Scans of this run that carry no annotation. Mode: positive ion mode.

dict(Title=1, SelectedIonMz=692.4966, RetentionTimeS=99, mass=[184.0724, 305.2439, 496.3343, 497.3416, 498.3426, 518.3157, 632.2568, 675.4512, 675.4777, 692.4892], ab=[476, 521, 590, 1448, 3752, 1654, 632, 825, 676, 10000])

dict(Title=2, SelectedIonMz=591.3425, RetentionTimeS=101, mass=[59.0626, 195.0336, 291.2298, 292.2363, 448.2578, 511.4416, 546.3625, 573.4659, 574.4045, 591.3405], ab=[747, 2544, 665, 487, 389, 277, 409, 336, 3559, 10000])

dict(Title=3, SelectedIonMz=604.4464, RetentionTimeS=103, mass=[184.0736, 305.2464, 528.3381, 546.3522, 587.4124, 604.4415], ab=[996, 470, 582, 10000, 2168, 8242])

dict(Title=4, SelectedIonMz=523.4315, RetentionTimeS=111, mass=[86.0983, 104.1084, 105.1115, 125.0003, 184.0739, 185.0769, 340.2935, 505.3480, 521.6827], ab=[439, 2218, 590, 639, 10000, 2738, 557, 4729, 375])

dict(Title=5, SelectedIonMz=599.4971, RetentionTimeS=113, mass=[59.0632, 116.9659, 195.0370, 237.0831, 237.0927, 319.1936, 337.2039, 582.2493, 582.2698, 599.4955], ab=[2317, 176, 2069, 333, 165, 1860, 176, 139, 185, 10000])

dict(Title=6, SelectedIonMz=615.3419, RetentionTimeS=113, mass=[59.0632, 89.0606, 133.0862, 177.1127, 221.1434, 415.2534, 416.2579, 598.4639, 613.5278, 615.3459], ab=[693, 502, 939, 597, 297, 2338, 3233, 601, 403, 10000])

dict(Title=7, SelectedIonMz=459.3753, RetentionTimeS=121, mass=[59.0626, 256.9629, 319.1936, 337.2063, 371.1825, 401.1962, 441.3291, 442.3292, 459.3767], ab=[2778, 84, 742, 116, 152, 800, 199, 398, 10000])

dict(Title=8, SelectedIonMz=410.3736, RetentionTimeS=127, mass=[59.0632, 113.1306, 149.0218, 167.0333, 254.2278, 261.1501, 352.3158, 393.2309, 410.3757], ab=[4800, 172, 1575, 235, 161, 262, 190, 501, 10000])

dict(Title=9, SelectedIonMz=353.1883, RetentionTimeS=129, mass=[81.0725, 83.0506, 146.8737, 147.1166, 159.0229, 232.9842, 250.9937, 293.0048, 336.2990, 353.1865], ab=[741, 1450, 731, 984, 623, 2734, 850, 1724, 6274, 10000])

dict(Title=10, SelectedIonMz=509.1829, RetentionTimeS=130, mass=[159.0801, 184.0748, 223.0514, 279.1131, 321.0280, 397.0536, 397.0710, 453.1205, 491.3592, 509.1829], ab=[323, 335, 1335, 602, 366, 482, 331, 3621, 473, 10000])

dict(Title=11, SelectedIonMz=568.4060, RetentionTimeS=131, mass=[59.0624, 184.0730, 374.3008, 492.3410, 510.3530, 533.4544, 568.4079], ab=[746, 3110, 737, 588, 10000, 391, 669])

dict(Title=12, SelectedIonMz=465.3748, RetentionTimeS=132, mass=[268.9830, 283.0466, 283.1755, 293.3035, 293.3167, 293.3270, 311.3189, 345.2087, 447.3391, 465.3747], ab=[3215, 4395, 3259, 5195, 1678, 560, 10000, 3034, 5527, 7749])

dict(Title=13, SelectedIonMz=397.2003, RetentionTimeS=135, mass=[119.0869, 197.1251, 250.0769, 295.1954, 296.1985, 314.2099, 335.2939, 338.9693, 352.3228, 397.1994], ab=[9580, 1450, 1470, 1952, 3975, 1648, 1594, 1332, 4543, 10000])

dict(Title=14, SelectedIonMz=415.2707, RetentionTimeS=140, mass=[295.1947, 313.2058, 355.2177, 373.2285], ab=[10000, 2332, 2615, 381])

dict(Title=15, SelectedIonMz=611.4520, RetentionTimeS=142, mass=[295.1945, 313.2054, 355.2206, 491.2278, 551.4354, 558.4601, 569.4451, 576.4710, 594.4794, 611.4477], ab=[10000, 2925, 1487, 540, 8755, 535, 892, 1702, 1456, 4380])

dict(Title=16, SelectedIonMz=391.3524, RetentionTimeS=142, mass=[59.0626, 109.1018, 149.0249, 167.0354, 196.0425, 197.0376, 207.1025, 279.1503, 373.0576, 391.3555], ab=[4775, 399, 5483, 840, 964, 859, 1101, 384, 591, 10000])

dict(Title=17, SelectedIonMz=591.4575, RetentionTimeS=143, mass=[59.0628, 311.2220, 319.2268, 337.2404, 339.2492, 355.2787, 533.2791, 533.3553, 574.4571, 591.4564], ab=[1316, 176, 116, 268, 964, 245, 125, 458, 337, 10000])

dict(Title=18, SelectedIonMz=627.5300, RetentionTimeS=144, mass=[59.0626, 97.0841, 201.0471, 217.0245, 415.2484, 592.4663, 610.2186, 610.2673, 610.4696, 627.5257], ab=[1481, 171, 147, 204, 282, 253, 171, 712, 171, 10000])

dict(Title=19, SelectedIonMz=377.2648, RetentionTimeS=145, mass=[98.9761, 133.0816, 149.0237, 172.9581, 195.1242, 214.9569, 256.9639, 274.9747, 295.1766, 377.2650], ab=[217, 168, 148, 160, 237, 214, 3245, 854, 167, 10000])

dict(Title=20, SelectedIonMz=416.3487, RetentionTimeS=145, mass=[59.0631, 295.1906, 296.1837, 296.2013, 314.2094, 356.2157, 356.2393, 399.2495, 399.3150, 416.3457], ab=[7402, 3706, 1118, 4722, 881, 742, 848, 2549, 1459, 10000])

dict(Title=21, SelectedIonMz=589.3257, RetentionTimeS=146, mass=[59.0624, 246.2288, 263.1197, 264.2396, 281.2433, 282.2469, 317.2675, 395.0658, 572.4889, 589.3256], ab=[1267, 63, 70, 92, 63, 103, 57, 64, 90, 10000])

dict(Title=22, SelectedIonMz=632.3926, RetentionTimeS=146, mass=[100.1112, 263.2362, 281.2495, 317.2715, 488.2870, 533.2722, 547.3289, 547.3618, 615.5087, 632.3889], ab=[1078, 750, 2639, 1783, 2722, 1600, 1442, 1621, 2197, 10000])

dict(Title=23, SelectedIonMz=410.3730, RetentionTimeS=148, mass=[59.0631, 113.1334, 149.0238, 167.0349, 261.1504, 279.1561, 352.3176, 393.2280, 393.3171, 410.3742], ab=[5244, 298, 4722, 724, 562, 598, 283, 1842, 1225, 10000])

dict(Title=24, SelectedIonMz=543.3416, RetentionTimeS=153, mass=[104.1077, 162.9497, 323.2185, 329.2043, 341.3062, 504.7966, 506.2879, 506.3631, 513.8092, 543.3448], ab=[1010, 237, 225, 238, 539, 337, 506, 1265, 540, 10000])

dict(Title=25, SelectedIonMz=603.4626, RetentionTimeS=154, mass=[321.2110, 339.2209, 409.3176, 603.4695], ab=[10000, 2356, 340, 7822])

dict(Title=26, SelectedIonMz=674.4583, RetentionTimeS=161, mass=[267.1223, 323.1848, 415.1752, 433.1846, 471.2355, 489.2452, 527.2971, 545.3079, 601.3718, 674.4594], ab=[2590, 3962, 2224, 2266, 2435, 3806, 4607, 7168, 3381, 10000])

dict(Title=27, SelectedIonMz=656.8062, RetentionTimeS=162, mass=[525.1767, 527.1863, 581.2397, 582.2443, 583.2474, 637.3038, 639.3109, 640.3141, 654.3375, 656.8127], ab=[487, 980, 2036, 1071, 4219, 5166, 10000, 1144, 765, 953])

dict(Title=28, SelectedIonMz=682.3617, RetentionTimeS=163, mass=[393.0859, 469.1143, 525.1797, 581.2410, 622.3349, 637.3022, 680.1843, 682.3616], ab=[87, 111, 230, 1364, 103, 2250, 84, 10000])

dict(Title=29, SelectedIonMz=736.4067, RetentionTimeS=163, mass=[83.0877, 100.1136, 637.3063, 736.4062], ab=[102, 1371, 78, 10000])

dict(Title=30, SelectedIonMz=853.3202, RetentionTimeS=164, mass=[217.0184, 659.2837, 853.3141], ab=[2893, 6133, 10000])

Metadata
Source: Homo sapiens
Run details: clinical group: bipolar disorder (type I); material: fasted plasma; method: positive mode QTOF
Project: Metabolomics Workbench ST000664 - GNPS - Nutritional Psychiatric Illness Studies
